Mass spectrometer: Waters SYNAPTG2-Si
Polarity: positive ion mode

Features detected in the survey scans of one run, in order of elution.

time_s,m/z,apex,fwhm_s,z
521,413.219,1.8e3,6,-
521,335.259,1.7e3,4,-
521,383.280,1.5e3,5,-
521,97.064,1.5e3,15,-
521,451.302,1.4e3,7,-
522,385.256,1.2e4,9,-
522,279.196,9.5e3,10,-
522,211.168,5.9e3,18,-
522,283.186,4.8e3,6,-
522,381.228,4.5e3,13,-
522,299.220,4.1e3,23,-
522,545.380,4.1e3,5,-
522,345.263,3.3e3,7,-
522,203.180,3.2e3,37,-
522,247.170,3.1e3,40,-
522,213.185,2.8e3,24,-
522,357.233,2.1e3,13,-
522,326.239,1.8e3,29,-
522,256.226,1.7e3,5,-
522,165.163,1.5e3,10,-
523,281.211,6.9e3,28,-
523,339.252,3.4e3,16,-
523,183.174,3.4e3,10,-
523,238.219,2.9e3,5,-
523,303.234,2.5e3,24,-
523,275.200,2.4e3,31,-
523,392.231,2.4e3,31,-
523,371.202,2.3e3,16,-
523,423.276,2.1e3,27,-
523,240.155,2.0e3,7,-
523,223.068,2.0e3,5,-
523,363.254,1.9e3,15,-
523,363.290,1.8e3,8,-
523,484.276,1.8e3,14,-
524,239.201,6.9e3,15,-
524,341.240,5.7e3,40,-
524,420.261,5.1e3,7,1
524,221.190,4.7e3,33,-
524,186.185,4.4e3,5,-
524,380.301,4.1e3,15,-
